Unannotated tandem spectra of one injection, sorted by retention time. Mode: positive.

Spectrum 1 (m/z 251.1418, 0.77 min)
195.112; 100 / 125.070; 20 / 152.102; 9 / 167.116; 6 / 234.955; 6 / 139.024; 6 / 196.065; 6 / 198.927; 5

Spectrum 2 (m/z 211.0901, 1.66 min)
183.090; 100 / 168.067; 87 / 196.058; 54 / 184.101; 25 / 115.974; 21 / 169.068; 19 / 146.973; 19 / 158.095; 15 / 163.958; 15 / 182.083; 15 / 193.073; 14 / 141.053; 14 / 170.062; 13 / 162.103; 11 / 197.088; 11 / 95.062; 11 / 129.049; 10

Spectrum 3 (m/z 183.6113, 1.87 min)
110.071; 100 / 93.044; 24 / 156.081; 18 / 83.057; 14 / 178.144; 9 / 86.096; 9 / 111.075; 8 / 81.041; 7 / 116.070; 7 / 163.111; 6 / 149.090; 6 / 124.023; 6 / 162.103; 5

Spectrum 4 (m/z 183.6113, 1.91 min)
110.072; 100 / 93.042; 42 / 83.060; 19 / 142.982; 9 / 82.050; 7 / 111.078; 6

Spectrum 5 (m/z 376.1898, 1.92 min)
239.135; 100 / 312.192; 69 / 229.152; 58 / 153.098; 51 / 181.091; 41 / 245.092; 24 / 125.075; 24 / 294.175; 23 / 199.069; 20 / 155.074; 18 / 340.172; 18 / 240.128; 17 / 70.060; 17 / 110.066; 17 / 215.111; 15 / 182.090; 14 / 233.108; 14 / 260.083; 14 / 211.141; 13 / 235.146; 13 / 263.093; 13 / 149.028; 12 / 205.996; 12 / 225.110; 12 / 367.102; 12 / 184.105; 12 / 230.160; 12 / 308.029; 12 / 376.185; 12 / 154.097; 12 / 167.083; 12 / 228.152; 12 / 247.112; 12 / 183.078; 11 / 116.070; 10 / 185.084; 10

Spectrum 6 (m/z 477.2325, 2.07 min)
229.154; 100 / 249.092; 32 / 151.062; 26 / 168.062; 21 / 150.052; 17 / 378.127; 15 / 214.053; 15 / 157.095; 13 / 215.045; 12 / 169.066; 11 / 244.128; 10 / 369.198; 10 / 231.079; 10 / 215.134; 8 / 237.126; 8 / 338.201; 8 / 116.077; 8 / 138.049; 8 / 191.098; 8 / 396.198; 7 / 431.791; 7 / 230.082; 7 / 70.064; 7 / 124.038; 7 / 146.094; 7 / 229.241; 7 / 176.108; 6 / 221.110; 6 / 100.047; 6 / 179.081; 6 / 232.144; 6 / 240.089; 6 / 317.146; 6 / 376.183; 6 / 181.091; 5 / 199.057; 5

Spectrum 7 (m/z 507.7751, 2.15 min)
217.118; 100 / 110.071; 53 / 314.173; 41 / 474.213; 34 / 213.124; 27 / 266.122; 24 / 328.698; 20 / 237.115; 19 / 208.106; 19 / 345.159; 18 / 446.208; 18 / 328.195; 18 / 167.116; 16 / 197.128; 15 / 155.092; 14 / 226.120; 14 / 219.116; 13 / 235.107; 12 / 185.093; 12 / 272.134; 11 / 476.258; 11 / 210.115; 11 / 218.117; 11 / 417.266; 11 / 70.073; 11 / 214.123; 11 / 306.097; 11 / 209.095; 10 / 447.217; 10 / 84.042; 10 / 246.130; 10 / 307.113; 10 / 120.080; 10 / 402.683; 10 / 277.088; 9 / 318.157; 9

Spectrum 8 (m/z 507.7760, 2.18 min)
217.117; 100 / 314.169; 74 / 474.209; 48 / 363.175; 34 / 266.126; 29 / 110.073; 27 / 208.108; 22 / 345.166; 22 / 446.215; 21 / 181.098; 20 / 191.081; 20 / 491.240; 20 / 346.148; 19 / 473.223; 19 / 475.213; 17 / 213.124; 16 / 235.114; 14 / 328.180; 14 / 246.121; 14 / 327.153; 13 / 155.094; 13 / 300.140; 13 / 219.126; 12 / 211.142; 12 / 237.118; 11 / 272.134; 11 / 476.252; 11 / 234.131; 9 / 315.162; 9 / 218.129; 9 / 329.172; 9 / 391.173; 9 / 223.116; 8 / 266.215; 8 / 295.134; 8 / 192.104; 8

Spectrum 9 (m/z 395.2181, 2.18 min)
266.126; 100 / 155.090; 41 / 217.118; 36 / 70.068; 28 / 249.099; 26 / 328.140; 21 / 110.073; 20 / 248.105; 14 / 83.057; 14 / 346.155; 14 / 276.166; 13 / 246.111; 13 / 235.117; 12 / 302.159; 12 / 84.083; 12 / 328.056; 11 / 169.065; 11 / 178.127; 11 / 176.088; 11 / 278.065; 11 / 244.178; 10 / 322.195; 10 / 129.103; 10 / 138.069; 10 / 211.132; 10 / 251.106; 10 / 301.110; 10 / 158.063; 10 / 228.114; 10 / 293.997; 10 / 318.112; 10 / 225.139; 9 / 257.080; 9 / 226.125; 9 / 294.148; 9 / 317.169; 9

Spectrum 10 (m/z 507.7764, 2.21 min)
217.118; 100 / 266.125; 41 / 314.175; 40 / 474.210; 34 / 346.151; 23 / 345.168; 22 / 110.071; 20 / 473.223; 20 / 237.117; 19 / 363.175; 19 / 199.110; 19 / 328.185; 18 / 315.172; 18 / 208.108; 16 / 155.092; 15 / 235.116; 14 / 491.233; 12 / 183.147; 11 / 286.136; 10 / 238.119; 10 / 218.123; 9 / 191.082; 9 / 446.212; 9 / 181.098; 8 / 296.158; 8 / 246.116; 8 / 295.145; 8 / 101.070; 7 / 475.209; 7 / 448.268; 7 / 328.681; 6 / 213.121; 5 / 318.152; 5 / 337.194; 5 / 200.100; 5 / 249.096; 5

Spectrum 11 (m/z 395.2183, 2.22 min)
110.071; 100 / 266.125; 86 / 155.091; 55 / 249.097; 32 / 217.120; 26 / 221.104; 18 / 314.163; 18 / 199.111; 17 / 322.179; 17 / 70.067; 16 / 86.093; 15 / 363.175; 15 / 101.074; 14 / 328.140; 14 / 267.118; 12 / 364.194; 12 / 339.197; 11 / 248.122; 11 / 216.126; 11 / 346.112; 10 / 282.151; 10 / 244.165; 10 / 254.115; 10 / 272.123; 10 / 113.069; 9 / 220.096; 9 / 112.074; 9 / 229.019; 9 / 304.148; 9 / 258.052; 9 / 122.072; 9 / 148.119; 9 / 321.177; 9 / 130.058; 8 / 157.095; 8 / 224.183; 8

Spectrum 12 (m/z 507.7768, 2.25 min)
217.117; 100 / 314.170; 79 / 266.124; 52 / 363.175; 41 / 474.206; 39 / 110.072; 37 / 346.153; 27 / 237.112; 24 / 191.080; 23 / 155.091; 22 / 345.166; 21 / 473.225; 21 / 208.106; 20 / 300.150; 18 / 181.090; 16 / 246.121; 16 / 446.219; 15 / 235.120; 14 / 213.123; 14 / 238.125; 14 / 209.095; 13 / 70.065; 12 / 218.121; 12 / 476.247; 12 / 180.114; 11 / 249.098; 10 / 272.139; 10 / 315.176; 9 / 183.146; 9 / 328.684; 9 / 491.246; 8 / 98.056; 8 / 286.142; 8 / 171.146; 7 / 86.099; 6 / 327.160; 6

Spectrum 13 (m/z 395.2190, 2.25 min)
266.123; 100 / 110.071; 79 / 155.092; 50 / 217.115; 47 / 314.171; 42 / 249.096; 33 / 229.154; 29 / 183.147; 28 / 322.180; 27 / 267.127; 25 / 70.067; 22 / 248.113; 21 / 363.171; 18 / 84.048; 18 / 310.125; 17 / 221.119; 15 / 334.190; 15 / 236.125; 14 / 290.325; 14 / 130.050; 13 / 218.119; 12 / 268.195; 12 / 327.155; 12 / 116.063; 12 / 195.075; 12 / 332.167; 12 / 335.183; 12 / 268.121; 11 / 101.044; 11 / 329.126; 11 / 235.039; 10 / 302.151; 10 / 388.170; 10 / 300.150; 10 / 147.120; 9 / 168.079; 9

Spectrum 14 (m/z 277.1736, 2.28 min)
183.147; 100 / 130.050; 55 / 211.142; 53 / 70.069; 47 / 169.136; 36 / 227.102; 22 / 147.076; 20 / 244.126; 19 / 84.045; 16 / 86.099; 16 / 71.067; 12 / 120.080; 11 / 264.205; 10 / 87.100; 9 / 100.075; 8 / 170.137; 8 / 115.094; 8 / 137.070; 8 / 199.111; 8 / 151.118; 7 / 212.139; 7 / 72.075; 7 / 98.067; 6 / 102.053; 6 / 146.057; 6 / 158.087; 6 / 195.106; 6 / 197.123; 6 / 116.077; 5 / 145.040; 5 / 181.134; 5 / 173.143; 5 / 194.129; 5 / 190.086; 5 / 134.101; 4 / 126.062; 4

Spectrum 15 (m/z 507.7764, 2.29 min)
217.116; 100 / 314.169; 62 / 363.176; 44 / 474.199; 31 / 346.140; 27 / 266.121; 26 / 328.179; 24 / 345.170; 24 / 237.120; 22 / 70.068; 19 / 209.093; 18 / 155.092; 18 / 201.121; 17 / 233.090; 16 / 328.691; 16 / 110.075; 14 / 446.209; 14 / 112.081; 13 / 447.218; 13 / 218.121; 12 / 476.250; 12 / 316.171; 12 / 364.183; 11 / 475.215; 11 / 137.062; 11 / 246.117; 11 / 302.173; 11 / 339.672; 10 / 263.129; 10 / 272.144; 10 / 264.123; 10 / 225.129; 9 / 391.177; 9 / 391.694; 9 / 491.242; 9 / 69.038; 9

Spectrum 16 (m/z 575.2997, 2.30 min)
428.208; 100 / 217.132; 73 / 447.254; 62 / 331.160; 56 / 245.128; 49 / 429.217; 44 / 226.120; 27 / 304.187; 26 / 530.299; 26 / 216.101; 22 / 218.145; 21 / 223.154; 20 / 195.116; 19 / 342.174; 15 / 235.107; 15 / 211.149; 14 / 246.126; 14 / 407.232; 14 / 101.070; 12 / 234.115; 12 / 323.165; 12 / 324.165; 12 / 116.070; 12 / 283.158; 11 / 332.151; 11 / 444.183; 11 / 239.112; 11 / 244.125; 10 / 436.199; 10 / 174.067; 10 / 446.712; 10 / 272.186; 9 / 344.181; 9 / 120.080; 9 / 189.112; 9 / 268.111; 9

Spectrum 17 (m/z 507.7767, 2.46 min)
217.120; 100 / 314.174; 95 / 345.172; 46 / 363.180; 44 / 191.079; 43 / 266.126; 34 / 328.179; 33 / 474.207; 33 / 181.097; 26 / 199.103; 26 / 183.147; 25 / 110.071; 25 / 155.092; 24 / 255.111; 24 / 473.224; 23 / 86.093; 21 / 446.216; 21 / 235.119; 20 / 229.154; 19 / 310.161; 19 / 346.155; 19 / 347.142; 19 / 101.070; 18 / 491.233; 18 / 218.122; 16 / 263.121; 15 / 272.133; 15 / 364.195; 15 / 227.110; 14 / 475.203; 14 / 476.265; 14 / 208.108; 14 / 239.124; 14 / 213.124; 14 / 320.161; 13 / 340.654; 13

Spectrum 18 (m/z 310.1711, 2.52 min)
244.165; 100 / 120.080; 99 / 217.133; 65 / 147.110; 62 / 70.065; 53 / 104.053; 35 / 84.081; 24 / 129.100; 23 / 226.148; 13 / 300.168; 11 / 130.081; 10 / 245.137; 10 / 301.174; 10 / 153.102; 8 / 91.053; 8 / 125.076; 8 / 137.077; 8 / 181.105; 8 / 218.136; 8 / 115.090; 8 / 71.071; 7 / 152.081; 7 / 195.102; 7 / 148.119; 7 / 126.076; 7 / 166.079; 7 / 199.840; 7 / 101.108; 6 / 121.081; 6 / 201.140; 6 / 127.058; 6 / 215.115; 6 / 230.130; 6 / 298.153; 6 / 282.161; 5 / 131.092; 5

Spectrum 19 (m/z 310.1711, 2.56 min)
244.163; 100 / 217.130; 72 / 120.081; 65 / 130.084; 53 / 70.067; 40 / 147.111; 37 / 104.053; 32 / 226.156; 30 / 84.077; 16 / 300.176; 13 / 227.145; 11 / 245.149; 11 / 218.139; 7 / 282.153; 7 / 209.119; 6 / 103.053; 6 / 153.099; 6 / 163.119; 6 / 154.073; 6 / 168.089; 6 / 175.108; 6 / 188.114; 6 / 301.176; 6 / 174.126; 5 / 179.089; 5 / 85.079; 5 / 171.103; 5 / 129.100; 5 / 181.094; 5 / 263.103; 5 / 278.160; 5 / 248.135; 4 / 258.154; 4 / 274.125; 4 / 98.065; 4 / 124.080; 4

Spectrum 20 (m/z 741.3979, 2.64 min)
230.111; 100 / 512.285; 66 / 741.392; 53 / 484.291; 41 / 337.223; 40 / 513.290; 31 / 365.220; 25 / 155.079; 24 / 497.265; 20 / 229.156; 19 / 440.257; 19 / 302.154; 17 / 183.150; 17 / 485.294; 17 / 217.137; 16 / 594.334; 15 / 245.131; 14 / 213.082; 14 / 244.127; 13 / 157.078; 13 / 303.159; 12 / 371.213; 12 / 514.294; 11 / 240.171; 11 / 269.169; 11 / 494.257; 10 / 627.848; 10 / 231.116; 9 / 195.084; 8 / 120.080; 8 / 250.097; 8 / 322.148; 8 / 366.241; 8 / 366.125; 8 / 595.310; 7 / 172.126; 7

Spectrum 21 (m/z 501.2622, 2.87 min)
230.114; 100 / 337.221; 47 / 213.087; 46 / 155.082; 45 / 120.079; 39 / 231.117; 37 / 252.138; 37 / 245.126; 35 / 183.150; 33 / 204.134; 30 / 261.119; 25 / 217.122; 22 / 127.090; 20 / 233.127; 20 / 365.228; 19 / 329.192; 16 / 399.214; 15 / 484.287; 15 / 310.133; 15 / 98.056; 15 / 136.075; 15 / 301.188; 14 / 415.191; 13 / 240.170; 12 / 262.119; 12 / 137.077; 11 / 256.090; 11 / 250.168; 11 / 285.198; 11 / 86.099; 10 / 132.094; 10 / 242.812; 10 / 408.191; 10 / 156.078; 10 / 239.132; 10 / 474.118; 10

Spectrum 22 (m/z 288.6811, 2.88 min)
110.073; 100 / 178.131; 36 / 223.155; 25 / 251.147; 17 / 70.066; 15 / 116.070; 15 / 179.138; 12 / 183.143; 12 / 184.071; 9 / 83.057; 8 / 81.048; 7 / 159.062; 7 / 179.064; 7 / 186.057; 7 / 203.124; 6 / 95.068; 5 / 132.079; 5 / 234.121; 5 / 82.055; 5 / 175.061; 5 / 268.184; 5 / 286.186; 4

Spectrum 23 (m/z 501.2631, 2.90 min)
230.113; 100 / 155.079; 53 / 213.086; 44 / 183.151; 32 / 252.131; 30 / 70.065; 28 / 337.226; 25 / 233.126; 24 / 217.129; 23 / 261.123; 23 / 136.074; 22 / 240.171; 16 / 245.126; 15 / 408.192; 13 / 415.196; 12 / 231.110; 11 / 120.080; 9 / 127.083; 9 / 399.207; 9 / 338.224; 8 / 301.199; 8 / 133.064; 7 / 119.049; 7 / 137.077; 7 / 211.151; 7 / 204.137; 6 / 257.136; 6 / 253.127; 6 / 365.222; 6 / 390.188; 6 / 198.123; 6 / 115.088; 6 / 366.217; 6 / 238.127; 6 / 371.201; 6 / 71.071; 5

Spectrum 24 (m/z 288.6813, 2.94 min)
110.072; 100 / 223.155; 72 / 178.130; 45 / 116.069; 32 / 251.145; 12 / 138.067; 12 / 95.058; 10 / 252.157; 9 / 117.073; 8 / 229.164; 6 / 241.047; 6 / 111.067; 6 / 245.168; 6 / 141.106; 5 / 193.130; 5 / 175.077; 5 / 270.056; 5 / 93.050; 5 / 194.123; 5 / 151.121; 5 / 83.063; 5 / 121.068; 5 / 165.103; 5 / 219.163; 5 / 133.997; 4 / 155.159; 4 / 70.063; 4 / 120.059; 4 / 235.126; 4 / 189.103; 4 / 224.154; 4 / 285.199; 4 / 132.042; 4 / 206.087; 4 / 137.069; 4 / 286.201; 4

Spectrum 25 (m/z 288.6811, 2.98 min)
110.072; 100 / 178.133; 89 / 223.154; 83 / 116.071; 54 / 251.150; 25 / 86.096; 12 / 93.045; 12 / 224.157; 12 / 95.062; 9 / 70.069; 8 / 166.111; 8 / 206.121; 7 / 83.051; 7 / 234.121; 7 / 181.117; 6 / 151.121; 6 / 154.065; 6 / 71.071; 6 / 98.055; 6 / 165.115; 6 / 207.146; 5 / 243.120; 5 / 144.051; 5 / 233.143; 5 / 111.075; 5 / 176.074; 4 / 220.136; 4 / 245.172; 4 / 138.056; 4 / 140.071; 4 / 124.073; 4 / 179.140; 4 / 202.108; 4 / 252.143; 4 / 276.070; 4 / 101.019; 4

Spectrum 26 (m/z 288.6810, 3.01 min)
110.071; 100 / 223.154; 39 / 178.131; 38 / 251.148; 23 / 70.065; 15 / 116.071; 13 / 95.064; 10 / 206.130; 7 / 224.152; 6 / 179.136; 6 / 83.057; 6 / 188.070; 6 / 86.099; 5 / 225.158; 5 / 85.085; 5 / 138.073; 4 / 176.116; 4 / 274.220; 4 / 111.111; 4 / 217.083; 4 / 108.069; 4 / 222.165; 4 / 93.041; 4 / 280.045; 4 / 138.004; 4 / 193.121; 4 / 229.183; 3 / 252.147; 3 / 253.144; 3 / 151.992; 3 / 186.074; 3 / 221.149; 3 / 262.102; 3

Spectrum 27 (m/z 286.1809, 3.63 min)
286.180; 100 / 159.070; 37 / 270.185; 28 / 175.054; 27 / 184.073; 22 / 176.066; 22 / 198.091; 21 / 147.066; 19 / 183.061; 19 / 188.068; 16 / 172.078; 15 / 160.073; 14 / 171.094; 13 / 199.086; 13 / 163.054; 11 / 240.148; 10 / 284.193; 10 / 144.044; 10 / 186.077; 10 / 110.073; 9 / 144.864; 9 / 158.063; 8 / 184.210; 8 / 145.048; 8 / 216.107; 8 / 180.080; 7 / 226.121; 7 / 120.045; 7 / 212.106; 7 / 210.087; 6 / 156.082; 6 / 204.089; 6 / 244.165; 5

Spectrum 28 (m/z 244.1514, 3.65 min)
159.068; 100 / 174.052; 37 / 184.071; 35 / 158.058; 33 / 188.071; 31 / 146.060; 30 / 130.065; 26 / 176.069; 23 / 172.075; 21 / 175.056; 21 / 118.063; 19 / 142.062; 19 / 177.069; 19 / 132.042; 18 / 183.147; 17 / 198.931; 17 / 200.120; 17 / 214.088; 16 / 242.154; 16 / 186.071; 13 / 198.105; 13 / 160.089; 13 / 134.944; 12

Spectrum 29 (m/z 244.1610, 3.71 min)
159.067; 100 / 184.074; 45 / 146.057; 32 / 175.067; 32 / 172.079; 30 / 186.082; 21 / 185.083; 20 / 174.050; 20 / 201.085; 17 / 242.144; 16 / 240.098; 15 / 158.063; 13 / 145.055; 12 / 202.081; 11 / 173.078; 10 / 130.053; 10 / 144.044; 10 / 160.068; 10 / 147.058; 9

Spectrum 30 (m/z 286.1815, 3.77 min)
159.067; 100 / 184.075; 54 / 270.179; 41 / 186.054; 37 / 198.090; 36 / 183.066; 34 / 132.042; 29 / 172.076; 29 / 185.078; 27 / 160.071; 26 / 187.058; 24 / 175.060; 18 / 188.061; 18 / 147.066; 18 / 156.070; 18 / 174.052; 18 / 162.045; 16 / 199.096; 16 / 154.073; 15 / 99.049; 15 / 173.076; 14 / 238.097; 14 / 244.135; 13 / 196.073; 12 / 228.132; 12 / 145.056; 12 / 197.074; 11 / 158.064; 11 / 171.069; 10 / 178.161; 10 / 212.108; 10 / 227.128; 10 / 284.156; 10 / 182.096; 9 / 240.138; 9 / 181.082; 9

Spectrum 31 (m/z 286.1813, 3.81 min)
286.180; 100 / 198.089; 60 / 184.075; 31 / 159.067; 27 / 186.064; 21 / 172.071; 18 / 185.082; 17 / 175.063; 14 / 162.055; 12 / 199.093; 9 / 147.066; 8 / 196.073; 8 / 212.107; 8 / 226.122; 7 / 270.181; 7 / 146.055; 6 / 176.065; 6 / 158.059; 6 / 85.067; 5 / 174.053; 5 / 144.060; 5 / 160.069; 5 / 130.060; 4 / 203.024; 4 / 145.048; 4 / 177.039; 4 / 187.064; 4 / 245.162; 4 / 162.988; 4 / 168.081; 4 / 173.074; 4 / 211.094; 4 / 284.177; 4 / 137.002; 4 / 154.065; 4 / 227.123; 4

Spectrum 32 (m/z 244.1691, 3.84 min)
244.168; 100 / 159.065; 49 / 172.073; 19 / 184.074; 17 / 242.153; 13 / 188.070; 12 / 185.080; 11 / 200.065; 9 / 175.064; 8 / 186.064; 7 / 198.087; 7 / 146.060; 7 / 158.057; 5 / 162.054; 5 / 201.013; 5 / 174.084; 4 / 199.057; 4 / 142.069; 4 / 183.086; 4 / 213.082; 4 / 161.082; 3 / 173.084; 3 / 187.058; 3 / 234.931; 3 / 171.103; 3

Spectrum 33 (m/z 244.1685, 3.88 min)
244.166; 100 / 159.067; 47 / 175.059; 15 / 173.082; 12 / 172.077; 11 / 184.084; 9 / 242.145; 9 / 186.055; 7 / 161.066; 5 / 130.065; 4 / 228.103; 4 / 134.167; 4 / 156.089; 4 / 160.071; 4 / 120.087; 4 / 174.050; 4 / 185.079; 4 / 176.069; 4 / 146.058; 3 / 200.065; 3 / 227.094; 3 / 147.066; 3 / 215.105; 3 / 213.920; 2

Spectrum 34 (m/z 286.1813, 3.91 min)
286.179; 100 / 159.068; 41 / 162.054; 22 / 198.093; 21 / 184.075; 21 / 175.064; 19 / 158.057; 12 / 270.186; 10 / 199.091; 9 / 200.072; 8 / 185.082; 8 / 172.076; 8 / 183.066; 7 / 146.059; 7 / 186.060; 7 / 202.088; 6 / 174.052; 6 / 188.070; 6 / 196.075; 6 / 212.104; 5 / 240.144; 4 / 132.042; 4 / 171.062; 3 / 154.069; 3 / 268.169; 3 / 214.122; 3 / 226.126; 3 / 216.116; 2 / 245.142; 2 / 129.064; 2 / 239.122; 2 / 244.175; 2 / 168.975; 2 / 156.097; 2 / 254.162; 2 / 176.063; 2

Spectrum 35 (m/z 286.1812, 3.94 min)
286.181; 100 / 198.091; 45 / 184.077; 42 / 175.063; 33 / 159.067; 30 / 185.080; 17 / 162.057; 14 / 158.054; 13 / 172.075; 13 / 183.067; 11 / 188.068; 9 / 186.074; 8 / 174.057; 8 / 199.084; 8 / 130.065; 7 / 176.068; 7 / 146.058; 7 / 160.071; 7 / 226.125; 7 / 212.112; 6 / 156.080; 6 / 147.068; 6 / 270.182; 6 / 132.048; 5 / 200.097; 5 / 145.054; 5 / 154.063; 4 / 196.074; 4 / 170.057; 3 / 224.107; 3 / 171.070; 3 / 148.081; 3 / 203.101; 3 / 243.160; 3 / 187.087; 3 / 124.038; 3

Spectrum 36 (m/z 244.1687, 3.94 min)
244.169; 100 / 159.066; 67 / 242.154; 48 / 184.075; 45 / 185.084; 25 / 160.073; 18 / 172.077; 13 / 186.060; 11 / 168.081; 8 / 187.056; 5 / 130.063; 5 / 202.090; 4 / 161.076; 4 / 167.072; 4 / 170.062; 4 / 173.093; 3 / 158.059; 3 / 166.063; 3 / 169.083; 3 / 174.059; 3 / 183.846; 3 / 200.081; 3 / 175.065; 3 / 103.060; 2 / 201.081; 2 / 198.092; 2 / 139.055; 2

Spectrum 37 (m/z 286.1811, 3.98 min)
286.181; 100 / 198.091; 57 / 159.067; 49 / 184.076; 42 / 158.056; 21 / 188.068; 20 / 160.069; 17 / 175.062; 17 / 183.069; 17 / 186.064; 16 / 199.093; 14 / 176.071; 14 / 162.053; 12 / 226.123; 12 / 172.076; 12 / 156.082; 11 / 144.044; 11 / 185.082; 9 / 146.055; 8 / 106.058; 8 / 200.075; 6 / 147.063; 6 / 174.053; 6 / 168.094; 5 / 268.153; 5 / 189.069; 5 / 230.120; 5 / 120.045; 5 / 212.111; 5 / 166.071; 4 / 197.084; 4 / 105.036; 4 / 154.058; 4 / 240.140; 4 / 202.099; 4 / 155.072; 4

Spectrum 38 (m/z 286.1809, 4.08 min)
286.182; 100 / 159.067; 60 / 184.075; 41 / 198.088; 30 / 175.063; 24 / 172.076; 20 / 162.055; 17 / 158.058; 16 / 186.059; 15 / 183.068; 12 / 212.104; 12 / 240.139; 11 / 200.088; 10 / 185.081; 10 / 176.069; 9 / 188.069; 9 / 147.069; 8 / 173.082; 8 / 160.075; 7 / 146.059; 6 / 167.075; 6 / 202.089; 5 / 199.099; 5 / 270.179; 5 / 144.044; 5 / 163.054; 5 / 171.068; 5 / 187.062; 4 / 268.166; 4 / 260.197; 4 / 226.123; 4 / 284.199; 4 / 110.026; 3 / 189.077; 3 / 247.152; 3 / 172.850; 3

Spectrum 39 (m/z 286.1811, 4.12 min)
286.179; 100 / 175.061; 54 / 159.066; 51 / 198.092; 38 / 184.075; 32 / 188.069; 23 / 162.054; 22 / 172.075; 20 / 158.057; 19 / 186.061; 18 / 183.066; 16 / 199.094; 14 / 146.059; 12 / 174.054; 11 / 189.079; 7 / 185.079; 7 / 240.137; 7 / 226.121; 7 / 270.190; 7 / 145.050; 6 / 200.095; 6 / 156.077; 6 / 212.109; 5 / 160.070; 5 / 173.080; 5 / 187.062; 4 / 268.161; 4 / 176.075; 4 / 202.087; 4 / 130.065; 4 / 161.074; 3 / 77.048; 3 / 241.146; 3 / 214.123; 3 / 177.052; 3 / 180.084; 3

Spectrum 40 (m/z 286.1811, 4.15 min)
159.068; 100 / 286.181; 99 / 198.090; 51 / 175.061; 47 / 184.074; 36 / 185.083; 27 / 186.062; 26 / 158.059; 20 / 172.076; 19 / 146.057; 18 / 162.056; 18 / 188.070; 16 / 212.106; 14 / 240.140; 12 / 196.076; 12 / 226.122; 10 / 145.050; 9 / 174.056; 9 / 199.091; 9 / 183.067; 8 / 176.068; 8 / 202.087; 8 / 160.075; 7 / 268.167; 7 / 200.076; 5 / 130.062; 5 / 270.187; 5 / 171.066; 4 / 156.077; 4 / 197.081; 4 / 120.048; 4 / 168.081; 4 / 214.120; 3 / 116.050; 3 / 227.125; 3

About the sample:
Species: Pseudomonas aeruginosa
Instrument: microTOF LC
Strain: PA14
Extract: ethyl acetate/methanol
Genotype: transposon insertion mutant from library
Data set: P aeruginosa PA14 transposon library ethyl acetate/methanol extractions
